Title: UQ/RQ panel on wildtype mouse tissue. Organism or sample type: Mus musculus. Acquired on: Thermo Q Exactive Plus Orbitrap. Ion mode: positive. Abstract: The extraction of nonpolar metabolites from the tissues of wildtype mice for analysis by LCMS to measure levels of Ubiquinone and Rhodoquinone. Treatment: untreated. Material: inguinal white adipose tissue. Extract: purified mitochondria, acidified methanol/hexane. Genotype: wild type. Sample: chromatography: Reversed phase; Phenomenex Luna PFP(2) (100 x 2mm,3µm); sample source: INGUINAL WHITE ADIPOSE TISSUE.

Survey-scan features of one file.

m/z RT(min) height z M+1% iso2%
680.5 7.61 1.0e5 - - -
663.5 7.67 2.1e5 - - -
663.5 7.73 2.4e5 - - -
603.5 7.85 1.0e5 1 42 -
663.5 7.86 2.5e5 - - -
680.5 7.93 1.4e5 - - -
663.5 7.95 2.5e5 - - -
680.5 8.00 1.3e5 1 50 -
680.5 8.01 1.3e5 - - -
664.5 8.02 1.9e5 - - -
680.5 8.02 1.2e5 - - -
680.5 8.04 1.3e5 - - -
603.5 8.06 1.0e5 - - -
663.5 8.06 2.5e5 - - -
680.5 8.08 1.4e5 - - -
663.5 8.11 2.4e5 - - -
680.5 8.11 1.3e5 - - -
663.5 8.12 2.4e5 - - -
603.5 8.12 1.0e5 - - -
680.5 8.13 1.4e5 - - -
906.3 8.15 1.7e5 - - -
603.5 8.15 1.1e5 1 39 -
680.5 8.16 1.4e5 - - -
663.5 8.17 2.5e5 - - -
603.5 8.17 1.2e5 - - -
907.3 8.18 1.7e5 1 88 -
663.5 8.18 2.3e5 - - -
680.5 8.18 1.2e5 - - -
663.5 8.19 2.2e5 - - -
906.3 8.19 1.9e5 - - -
663.5 8.22 2.4e5 - - -
680.5 8.23 1.4e5 - - -
680.5 8.23 1.2e5 - - -
680.5 8.26 1.3e5 - - -
663.5 8.29 2.2e5 - - -
904.8 8.29 1.1e5 - - -
909.8 8.29 1.5e5 - - -
680.5 8.30 1.4e5 1 49 -
910.8 8.32 1.1e5 - - -
904.8 8.32 1.0e5 - - -
663.5 8.33 2.3e5 - - -
925.8 8.33 1.5e5 1 65 -
680.5 8.33 1.3e5 - - -
680.5 8.34 1.3e5 - - -
663.5 8.36 2.3e5 1 58 -
680.5 8.38 1.4e5 - - -
603.5 8.38 1.0e5 - - -
664.5 8.39 1.7e5 - - -
680.5 8.39 1.4e5 1 43 -
680.5 8.40 1.3e5 - - -
663.5 8.41 2.4e5 1 62 -
680.5 8.44 1.3e5 - - -
680.5 8.48 1.4e5 - - -
663.5 8.48 2.5e5 - - -
663.5 8.50 2.2e5 - - -
603.5 8.52 1.1e5 1 39 -
680.5 8.54 1.3e5 - - -
663.5 8.55 2.1e5 - - -
663.5 8.57 2.3e5 - - -
664.5 8.57 1.7e5 - - -
603.5 8.57 1.0e5 - - -
663.5 8.58 2.0e5 - - -
680.5 8.60 1.3e5 - - -
680.5 8.62 1.3e5 - - -
663.5 8.63 2.3e5 - - -
603.5 8.64 1.1e5 1 28 -
663.5 8.69 2.4e5 1 3 3
680.5 8.71 1.3e5 1 42 -
603.5 8.72 1.1e5 - - -
663.5 8.72 2.3e5 - - -
680.5 8.73 1.2e5 - - -
663.5 8.75 2.4e5 - - -
663.5 8.77 2.3e5 - - -
680.5 8.77 1.3e5 - - -
680.5 8.79 1.3e5 1 46 -
663.5 8.79 2.2e5 - - -
663.5 8.80 2.3e5 - - -
663.5 8.82 2.3e5 - - -
680.5 8.85 1.3e5 - - -
663.5 8.85 2.4e5 - - -
680.5 8.85 1.2e5 - - -
680.5 8.87 1.3e5 - - -
603.5 8.89 1.1e5 1 35 -
680.5 8.91 1.3e5 - - -
663.5 8.93 2.3e5 - - -
680.5 8.96 1.3e5 - - -
603.5 8.96 1.2e5 1 39 -
663.5 8.97 2.2e5 - - -
603.5 8.98 1.2e5 - - -
603.5 8.99 1.1e5 - - -
663.5 9.02 2.3e5 - - -
680.5 9.02 1.3e5 - - -
680.5 9.03 1.3e5 - - -
603.5 9.04 1.1e5 - - -
663.5 9.05 2.3e5 - - -
680.5 9.05 1.1e5 - - -
663.5 9.14 2.1e5 1 4 -
603.5 9.14 1.0e5 1 39 -
680.5 9.15 1.1e5 - - -
663.5 9.16 2.2e5 - - -
603.5 9.18 1.1e5 - - -
663.5 9.20 2.3e5 1 4 -
663.5 9.21 2.1e5 - - -
663.5 9.23 2.3e5 1 3 -
663.5 9.23 2.2e5 1 3 -
680.5 9.25 1.1e5 - - -
663.5 9.25 2.3e5 - - -
603.5 9.25 1.0e5 - - -
663.5 9.26 2.2e5 - - -
680.5 9.27 1.0e5 - - -
603.5 9.28 1.1e5 - - -
663.5 9.29 2.3e5 - - -
663.5 9.30 1.9e5 - - -
663.5 9.31 2.4e5 - - -
895.7 9.31 1.5e5 - - -
603.5 9.31 1.3e5 - - -
663.5 9.36 2.2e5 - - -
680.5 9.36 1.3e5 - - -
603.5 9.36 1.1e5 1 41 -
680.5 9.37 1.3e5 - - -
663.5 9.38 2.2e5 - - -
680.5 9.40 1.2e5 - - -
603.5 9.41 1.1e5 1 39 -
663.5 9.42 2.1e5 - - -
663.5 9.43 2.3e5 - - -
664.5 9.43 1.7e5 - - -
603.5 9.46 1.1e5 - - -
680.5 9.46 1.3e5 1 44 -
680.5 9.47 1.1e5 - - -
663.5 9.49 2.3e5 1 4 -
603.5 9.50 1.1e5 1 38 -
680.5 9.51 1.2e5 - - -
603.5 9.56 1.0e5 - - -
663.5 9.57 2.1e5 - - -
680.5 9.58 1.2e5 - - -
680.5 9.61 1.2e5 - - -
663.5 9.62 2.2e5 - - -
663.5 9.63 2.2e5 - - -
663.5 9.64 2.0e5 1 3 -
680.5 9.64 1.2e5 - - -
895.7 9.65 1.1e5 - - -
680.5 9.67 1.2e5 - - -
663.5 9.67 2.1e5 - - -
680.5 9.69 1.0e5 1 46 -
615.6 9.69 1.1e5 1 46 -
760.6 9.71 1.3e5 - - -
760.6 9.75 2.1e5 - - -
834.6 9.76 1.1e5 1 54 -
760.6 9.77 2.2e5 1 47 -
760.6 9.88 1.3e5 - - -
760.6 9.93 1.3e5 - - -
760.6 9.96 1.3e5 - - -
760.6 9.98 1.2e5 - - -
760.6 10.05 1.0e5 - - -
760.6 10.10 1.2e5 - - -
760.6 10.11 1.3e5 1 47 -
760.6 10.13 1.3e5 1 47 -
760.6 10.16 1.4e5 1 45 -
663.5 10.19 1.0e5 - - -
663.5 10.26 1.1e5 1 60 -
760.6 10.29 1.3e5 - - -
663.5 10.36 1.4e5 1 55 -
760.6 10.42 1.3e5 1 44 -
760.6 10.43 1.3e5 - - -
663.5 10.44 1.2e5 - - -
663.5 10.46 1.3e5 1 58 -
663.5 10.48 1.2e5 - - -
663.5 10.50 1.2e5 - - -
760.6 10.51 1.4e5 - - -
663.5 10.51 1.2e5 - - -
760.6 10.56 1.4e5 - - -
663.5 10.59 1.3e5 1 56 -
760.6 10.59 1.4e5 - - -
760.6 10.61 1.5e5 - - -
760.6 10.65 1.4e5 1 49 -
760.6 10.66 1.4e5 - - -
760.6 10.68 1.4e5 - - -
663.5 10.70 1.4e5 - - -
760.6 10.72 1.4e5 1 48 -
663.5 10.75 1.5e5 - - -
760.6 10.83 1.3e5 - - -
760.6 10.86 1.4e5 1 47 -
760.6 10.89 1.3e5 - - -
663.5 10.94 1.4e5 1 56 -
760.6 10.99 1.2e5 1 51 -
663.5 11.01 1.4e5 - - -
760.6 11.03 1.2e5 - - -
663.5 11.05 1.3e5 1 62 -
760.6 11.07 1.2e5 - - -
760.6 11.14 1.3e5 1 49 -
760.6 11.18 1.3e5 - - -
663.5 11.23 1.4e5 - - -
760.6 11.23 1.3e5 - - -
663.5 11.27 1.4e5 - - -
663.5 11.28 1.5e5 - - -
663.5 11.32 1.3e5 - - -
760.6 11.39 1.3e5 1 49 -
